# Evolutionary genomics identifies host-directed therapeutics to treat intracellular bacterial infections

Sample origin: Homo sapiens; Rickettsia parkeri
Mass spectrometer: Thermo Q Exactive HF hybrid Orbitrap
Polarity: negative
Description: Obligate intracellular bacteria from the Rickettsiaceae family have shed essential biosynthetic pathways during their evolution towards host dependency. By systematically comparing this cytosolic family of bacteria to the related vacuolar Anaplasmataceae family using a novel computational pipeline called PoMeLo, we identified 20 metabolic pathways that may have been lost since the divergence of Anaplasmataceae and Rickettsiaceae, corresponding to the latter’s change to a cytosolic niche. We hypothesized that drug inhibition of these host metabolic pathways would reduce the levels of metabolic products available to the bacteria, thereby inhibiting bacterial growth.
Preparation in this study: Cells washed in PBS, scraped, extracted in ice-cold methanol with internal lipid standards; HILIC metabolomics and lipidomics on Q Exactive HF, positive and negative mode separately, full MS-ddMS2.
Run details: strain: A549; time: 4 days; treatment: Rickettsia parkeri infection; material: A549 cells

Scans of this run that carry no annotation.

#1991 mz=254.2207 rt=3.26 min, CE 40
**S (> 33 %)** 254.2206
**M (8–33 %)** 184.0612, 240.9599
**W (≤ 8 %)** 64.9441, 221.8005

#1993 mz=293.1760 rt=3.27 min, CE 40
**S (> 33 %)** 136.0881, 193.1594, 220.1462, 221.1542, 236.1050, 293.1773
**M (8–33 %)** 96.9589, 177.0910, 192.1154, 249.1863
**W (≤ 8 %)** 71.0127, 99.0082, 181.0446, 205.1224

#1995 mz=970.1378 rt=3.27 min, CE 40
**S (> 33 %)** 97.4928, 110.1837, 301.7742, 301.8136, 362.1661

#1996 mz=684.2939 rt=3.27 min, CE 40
**S (> 33 %)** 312.2915
**M (8–33 %)** 59.0812, 65.9734, 96.9464, 301.7994, 610.0131

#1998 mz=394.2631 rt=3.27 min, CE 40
**S (> 33 %)** 61.9871
**M (8–33 %)** 59.0127, 301.7969
**W (≤ 8 %)** 71.9300, 75.8868, 120.9505, 142.8470

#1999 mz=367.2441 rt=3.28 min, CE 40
**S (> 33 %)** 54.0254, 80.8897, 198.7922, 300.1115

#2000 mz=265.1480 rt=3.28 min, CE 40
**S (> 33 %)** 96.9589, 265.1480
**W (≤ 8 %)** 69.5231, 70.4563, 72.2727, 85.0072, 105.7405, 166.5308, 229.6287, 258.6909

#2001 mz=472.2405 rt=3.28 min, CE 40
**S (> 33 %)** 61.9871, 79.9561
**M (8–33 %)** 80.9642, 106.9797, 124.0066
**W (≤ 8 %)** 69.0624, 118.0837, 195.1022, 231.7961, 287.9275, 301.7870

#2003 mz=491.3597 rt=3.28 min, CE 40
**S (> 33 %)** 52.4170, 64.8260, 77.9907, 90.8225, 103.6364, 106.6349, 248.4286, 407.2582

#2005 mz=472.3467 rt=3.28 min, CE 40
**S (> 33 %)** 61.9869, 79.9563, 167.8258, 301.8023, 359.3161
**M (8–33 %)** 58.9971, 298.3214

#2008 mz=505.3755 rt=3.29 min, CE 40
**S (> 33 %)** 59.0125
**M (8–33 %)** 301.8071, 445.3559
**W (≤ 8 %)** 288.8666, 340.7468

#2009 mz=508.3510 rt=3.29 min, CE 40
**S (> 33 %)** 61.9870, 311.2952
**M (8–33 %)** 78.9576, 196.0363, 216.0377, 231.0847, 231.1097, 301.7752, 301.8087
**W (≤ 8 %)** 61.0157, 77.8963, 107.8464, 403.8029

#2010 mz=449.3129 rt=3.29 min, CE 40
**S (> 33 %)** 53.6687, 56.8081, 57.3908, 69.3894, 100.2689, 199.9003, 270.1853, 301.7846

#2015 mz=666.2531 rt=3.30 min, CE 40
**S (> 33 %)** 148.0977, 211.7546, 265.2538, 301.7959, 309.2451, 327.2542, 348.4316, 373.2613, 426.3506, 445.9791, 666.2573
**M (8–33 %)** 61.9874, 583.4469

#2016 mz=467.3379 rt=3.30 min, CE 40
**S (> 33 %)** 59.0126
**M (8–33 %)** 61.9874, 301.8043, 314.8382

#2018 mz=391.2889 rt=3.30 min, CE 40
**S (> 33 %)** 59.0125

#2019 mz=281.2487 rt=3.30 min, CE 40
**S (> 33 %)** 281.2487
**W (≤ 8 %)** 224.0688

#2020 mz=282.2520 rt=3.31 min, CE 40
**S (> 33 %)** 282.2521
**W (≤ 8 %)** 86.0200

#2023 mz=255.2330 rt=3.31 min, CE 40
**S (> 33 %)** 255.2329
**W (≤ 8 %)** 154.9466

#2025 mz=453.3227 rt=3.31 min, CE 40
**S (> 33 %)** 301.7849
**M (8–33 %)** 56.8900, 65.0376, 70.9055, 88.1221, 254.9978, 270.0412, 391.3947, 435.3836

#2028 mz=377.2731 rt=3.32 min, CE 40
**S (> 33 %)** 87.6783, 139.3270, 146.5640, 154.5865, 166.0574, 166.6228, 301.7862, 316.4572

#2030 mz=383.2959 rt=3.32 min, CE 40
**S (> 33 %)** 383.2949
**M (8–33 %)** 83.0495, 301.7896
**W (≤ 8 %)** 56.0550, 59.0126, 61.9398, 87.0115, 116.8743, 158.1460, 164.0732, 289.0783

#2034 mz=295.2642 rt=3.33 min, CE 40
**S (> 33 %)** 295.2639
**W (≤ 8 %)** 263.9503

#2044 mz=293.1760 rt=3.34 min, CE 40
**S (> 33 %)** 193.1592, 220.1468, 221.1545, 236.1052, 293.1773
**M (8–33 %)** 96.9586, 136.0885, 192.1155, 249.1865
**W (≤ 8 %)** 71.0127, 86.0216, 114.9451, 205.1235, 274.8806

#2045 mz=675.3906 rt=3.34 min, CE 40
**S (> 33 %)** 61.9871
**M (8–33 %)** 301.7861
**W (≤ 8 %)** 100.0140, 128.1638, 309.9008, 386.3029

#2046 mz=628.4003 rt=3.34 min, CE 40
**S (> 33 %)** 79.9969, 83.0492, 104.0681, 137.0966, 181.0869, 376.0936, 546.6966

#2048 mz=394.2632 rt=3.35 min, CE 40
**S (> 33 %)** 61.9871
**M (8–33 %)** 59.0128, 301.7987
**W (≤ 8 %)** 67.0536, 113.8952

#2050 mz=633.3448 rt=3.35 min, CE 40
**S (> 33 %)** 61.9871
**M (8–33 %)** 301.7706, 301.8056
**W (≤ 8 %)** 111.0752

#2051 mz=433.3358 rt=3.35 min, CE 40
**S (> 33 %)** 59.0126, 301.7900
**M (8–33 %)** 159.8543, 215.1517, 253.8003

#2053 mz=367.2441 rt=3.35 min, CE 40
**S (> 33 %)** 301.7919, 326.1768
**M (8–33 %)** 82.0481, 237.7712

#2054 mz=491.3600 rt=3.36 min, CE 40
**S (> 33 %)** 86.6032, 107.4485, 114.3905, 148.7948, 294.3836, 301.7890

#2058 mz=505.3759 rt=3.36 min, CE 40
**S (> 33 %)** 59.0125
**M (8–33 %)** 301.8065
**W (≤ 8 %)** 51.3701, 53.5659, 55.7497, 59.8821, 60.6096, 98.2725, 107.4507, 110.3815, 124.5389, 128.1994, 469.7840

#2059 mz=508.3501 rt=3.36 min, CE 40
**S (> 33 %)** 59.0127, 61.9872, 301.7882
**M (8–33 %)** 95.1204, 216.0415, 467.8748

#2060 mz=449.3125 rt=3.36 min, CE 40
**S (> 33 %)** 78.1035, 90.9836, 121.9661, 152.9953, 196.2209, 227.2148, 252.1063, 301.7797

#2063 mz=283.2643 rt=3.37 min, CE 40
**S (> 33 %)** 283.2641
**W (≤ 8 %)** 70.8140

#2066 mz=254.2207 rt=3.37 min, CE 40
**S (> 33 %)** 254.2211
**M (8–33 %)** 55.0682, 60.0305, 126.9288, 236.9208

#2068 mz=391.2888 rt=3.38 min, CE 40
**S (> 33 %)** 59.0126

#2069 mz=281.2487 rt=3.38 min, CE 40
**S (> 33 %)** 281.2484
**W (≤ 8 %)** 224.0698

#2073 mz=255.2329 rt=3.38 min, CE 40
**S (> 33 %)** 255.2328
**W (≤ 8 %)** 154.9468

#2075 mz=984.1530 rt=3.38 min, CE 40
**S (> 33 %)** 156.1140, 165.8658, 216.1869, 301.7771, 315.8168, 510.1235

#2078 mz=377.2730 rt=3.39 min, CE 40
**S (> 33 %)** 70.0964, 86.0215, 96.1258, 301.7816

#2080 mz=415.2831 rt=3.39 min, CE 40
**S (> 33 %)** 59.0125, 301.7934, 333.2802
**M (8–33 %)** 103.9698, 253.0031, 300.7919, 312.1452, 397.3094, 415.2834

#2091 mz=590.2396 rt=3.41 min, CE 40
**S (> 33 %)** 68.9945, 112.9840
**M (8–33 %)** 60.9492, 112.8580, 139.9677, 163.1008, 198.9003, 301.7871, 487.7032

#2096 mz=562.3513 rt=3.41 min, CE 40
**S (> 33 %)** 61.9872, 337.3116
**M (8–33 %)** 81.9128, 101.8558, 109.9306, 281.2495, 301.7941, 562.3513

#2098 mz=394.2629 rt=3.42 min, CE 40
**S (> 33 %)** 61.9870
**M (8–33 %)** 59.0124
**W (≤ 8 %)** 182.1194, 264.0689

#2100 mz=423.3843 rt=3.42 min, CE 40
**S (> 33 %)** 423.3844
**M (8–33 %)** 301.7867
**W (≤ 8 %)** 102.0332, 156.9485, 294.1658

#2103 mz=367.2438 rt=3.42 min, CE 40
**S (> 33 %)** 107.1278, 112.0594, 138.9514, 297.6964, 301.8038

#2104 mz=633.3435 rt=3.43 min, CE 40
**S (> 33 %)** 61.9870
**M (8–33 %)** 93.4487, 172.6891, 278.4869, 301.8033
**W (≤ 8 %)** 54.1899, 55.3382, 82.3819, 83.5366, 306.8399

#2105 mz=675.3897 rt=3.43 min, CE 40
**S (> 33 %)** 61.9870
**M (8–33 %)** 301.8057
**W (≤ 8 %)** 95.0413, 111.0374, 301.7686

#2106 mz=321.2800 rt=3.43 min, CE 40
**S (> 33 %)** 321.2800
**W (≤ 8 %)** 66.0799, 96.9592, 148.0725, 277.1430, 301.8063

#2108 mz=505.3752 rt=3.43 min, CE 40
**S (> 33 %)** 59.0126
**M (8–33 %)** 301.8057, 445.3527
**W (≤ 8 %)** 172.8488, 185.0865, 231.0529, 301.7735

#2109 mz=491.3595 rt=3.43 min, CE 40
**S (> 33 %)** 52.8934, 142.0255, 301.8092, 377.9009, 395.9515

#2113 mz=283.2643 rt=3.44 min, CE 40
**S (> 33 %)** 283.2640
**W (≤ 8 %)** 283.2261

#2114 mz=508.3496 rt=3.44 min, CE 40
**S (> 33 %)** 61.9871
**M (8–33 %)** 60.9374, 84.8998, 107.9257, 216.0409, 247.8150, 301.7979

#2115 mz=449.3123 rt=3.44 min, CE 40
**S (> 33 %)** 82.9891, 244.2501, 301.7854, 331.1693, 389.9044

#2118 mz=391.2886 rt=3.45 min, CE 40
**S (> 33 %)** 59.0125

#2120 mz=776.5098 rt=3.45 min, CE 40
**S (> 33 %)** 78.9578, 152.9947, 253.2170, 299.2589, 301.7796, 689.4753
**M (8–33 %)** 60.9610, 63.0958, 71.0196, 130.1376, 168.0469, 235.9980, 435.2514

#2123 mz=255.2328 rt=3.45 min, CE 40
**S (> 33 %)** 255.2329
**W (≤ 8 %)** 255.1712, 255.3122

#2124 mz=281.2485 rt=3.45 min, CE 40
**S (> 33 %)** 281.2486
**W (≤ 8 %)** 224.0681

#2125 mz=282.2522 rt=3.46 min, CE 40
**S (> 33 %)** 282.2520
**W (≤ 8 %)** 57.7773, 67.6102, 79.4927, 91.7361, 115.8905, 183.3498
